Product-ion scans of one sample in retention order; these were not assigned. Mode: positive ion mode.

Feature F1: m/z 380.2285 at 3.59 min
# ++++ (over 60%)
187.1488
# +++ (25 to 60%)
86.1018, 120.0854
# ++ (5 to 25%)
70.0710, 74.0663, 84.0889, 101.0753, 104.0582, 110.0751, 116.0728, 129.1086, 130.0900, 136.0813, 137.0661, 142.1272, 143.1262, 152.1111, 156.0833, 159.0974, 166.0904, 169.1392, 170.0643, 175.1248, 188.1518, 201.1250, 215.1442, 235.1153, 251.1158, 267.1360
# + (up to 5%)
119.0511, 119.0881, 124.1135, 130.0665, 147.1174, 173.1353, 206.1217

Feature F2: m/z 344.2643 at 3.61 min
# ++++ (over 60%)
86.1016
# +++ (25 to 60%)
185.1690
# ++ (5 to 25%)
72.0869, 87.1051, 110.0756, 120.0855, 132.1060, 213.1630, 231.1745, 245.1892
# + (up to 5%)
70.0705, 84.0873, 95.0906, 119.0910, 136.0793, 137.1006, 147.0850, 156.0813, 182.0546, 183.0543, 183.1519, 186.1702, 199.1844, 229.1581

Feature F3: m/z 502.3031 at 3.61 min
# ++++ (over 60%)
236.1316
# ++ (5 to 25%)
72.0869, 86.1012, 137.0639, 235.1476, 237.1345, 250.1468, 253.1576, 279.1367, 306.2207, 307.2052, 324.2310, 485.2663
# + (up to 5%)
120.0850, 136.0803, 138.0673, 156.0815, 179.0739, 206.1213, 229.1581, 238.1383, 245.1526, 308.2090, 325.2337, 423.3218, 486.2703

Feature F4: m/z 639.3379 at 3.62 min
# ++++ (over 60%)
263.1420, 295.1678
# +++ (25 to 60%)
116.0747, 120.0855, 265.1570, 279.1371, 293.1529, 313.1790, 323.1635, 341.1742, 440.2207
# ++ (5 to 25%)
136.0797, 200.0955, 207.1152, 211.1484, 215.1430, 218.1052, 236.1156, 249.1268, 251.1417, 253.1575, 264.1455, 281.1520, 294.1550, 296.1734, 324.1663, 331.1887, 359.1856, 426.2016, 441.2243, 470.2307, 488.2413, 506.2527, 555.2838, 585.2914, 621.3148

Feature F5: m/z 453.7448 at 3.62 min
# ++++ (over 60%)
120.0848, 159.1168, 299.1838, 452.1946
# +++ (25 to 60%)
86.1020, 110.0742, 130.0700, 132.0852, 136.0802, 159.0963, 187.0907, 187.1111, 200.1435, 220.1371, 229.1567, 240.1803, 246.0796, 259.0979, 273.1713, 291.2109
# ++ (5 to 25%)
72.0854, 126.1328, 158.0919, 166.0905, 186.1260, 188.0370, 195.0829, 201.0599, 201.1258, 215.1276, 239.1742, 260.0573, 289.1463, 422.1595, 439.2650, 451.2585

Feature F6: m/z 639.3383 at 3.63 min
# ++++ (over 60%)
263.1422, 295.1678
# +++ (25 to 60%)
116.0750, 120.0851, 265.1571, 279.1372, 293.1521, 313.1785, 323.1632, 331.1887, 341.1734, 470.2306
# ++ (5 to 25%)
187.1475, 200.0958, 215.1421, 218.1053, 236.1161, 249.1259, 251.1415, 261.1260, 264.1456, 269.1522, 296.1706, 297.1478, 314.1815, 324.1646, 332.1924, 349.2000, 359.1835, 426.2048, 440.2192, 488.2413, 506.2527, 555.2830, 585.2947, 621.3145

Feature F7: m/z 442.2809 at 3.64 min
# ++++ (over 60%)
206.1213
# +++ (25 to 60%)
147.0482, 204.1055, 277.1937, 294.2204
# ++ (5 to 25%)
72.0870, 86.1030, 107.0526, 120.0847, 148.0522, 149.0641, 187.1477, 201.0586, 203.1227, 205.1382, 207.1244, 215.1427, 220.1358, 223.1476, 229.1569, 276.2096, 295.2242, 323.0936, 324.0968, 425.2446, 440.2542
# + (up to 5%)
119.0527, 177.0596, 205.1108, 256.0629, 274.1956, 275.1795, 278.1987, 291.0670, 423.2321, 426.2515

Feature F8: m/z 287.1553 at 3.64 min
# ++++ (over 60%)
215.1283
# +++ (25 to 60%)
92.0545, 108.0489, 156.0157
# ++ (5 to 25%)
110.0749, 120.0859, 130.0708, 158.0658, 216.1296, 285.1617
# + (up to 5%)
65.0456, 86.1012, 93.0592, 95.0556, 103.0584, 105.0743, 107.0532, 116.0779, 120.0618, 130.0201, 131.0891, 132.0482, 136.0793, 137.0629, 137.1022, 155.0622, 157.0172, 158.0134, 159.0925, 170.0670, 170.1013, 171.0995, 175.1222, 214.1044, 243.0819, 261.0984

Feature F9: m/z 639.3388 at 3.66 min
# ++++ (over 60%)
263.1422, 295.1682, 313.1786
# +++ (25 to 60%)
116.0752, 218.1057, 265.1575, 279.1368, 293.1525, 323.1632, 331.1890, 341.1736
# ++ (5 to 25%)
120.0853, 187.1479, 200.0952, 215.1427, 221.1320, 236.1161, 249.1267, 251.1423, 261.1266, 264.1456, 269.1528, 296.1711, 297.1475, 314.1822, 324.1663, 332.1922, 349.1995, 359.1848, 426.2047, 440.2205, 470.2307, 488.2415, 555.2839, 585.2928, 621.3147

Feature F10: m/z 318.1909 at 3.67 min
# ++++ (over 60%)
159.0958
# +++ (25 to 60%)
132.0848, 144.0852
# ++ (5 to 25%)
130.0693, 142.0695, 160.0989, 170.0640
# + (up to 5%)
117.0619, 120.0846, 133.0884, 141.1062, 145.0886, 160.0810, 171.0679, 301.1570

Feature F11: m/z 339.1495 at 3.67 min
# ++++ (over 60%)
120.0853
# +++ (25 to 60%)
86.1014, 116.0751, 121.0896, 245.1076, 254.1135
# ++ (5 to 25%)
70.0716, 84.0867, 100.0443, 110.0757, 130.0908, 136.0800, 143.1225, 154.0228, 156.0703, 159.0930, 171.0829, 172.0306, 179.0805, 182.0534, 190.0430, 192.0898, 206.0397, 208.0355, 208.0570, 228.1069, 244.1010, 251.1097, 260.1144, 266.1117, 271.0998, 274.1123, 295.1037, 302.1772, 319.0984, 329.0836

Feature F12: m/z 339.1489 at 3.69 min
# ++++ (over 60%)
120.0852
# +++ (25 to 60%)
86.1023, 116.0751, 143.1235, 245.1074, 254.1141
# ++ (5 to 25%)
70.0704, 84.0857, 103.0592, 110.0753, 121.0878, 136.0815, 144.1265, 156.0751, 167.0937, 171.0808, 172.0331, 180.0873, 182.0563, 190.0435, 192.0874, 205.0916, 208.0530, 217.0839, 228.1035, 244.1016, 251.1086, 257.1091, 260.1159, 262.1049, 266.1141, 271.1006, 274.1121, 299.1174, 303.1040, 319.0983

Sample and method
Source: Mus musculus
Acquired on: impact
Method: LC-MS C18 positive ESI, maXis Impact
Infection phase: post
Health: healthy
Extract: 50% methanol
Latitude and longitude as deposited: 32.84 N, 117.26 W
Time: day 28 post-infection
Treatment: uninfected control
Material: feces
Tags: Chagas, fecal, Trypanosoma cruzi
Repository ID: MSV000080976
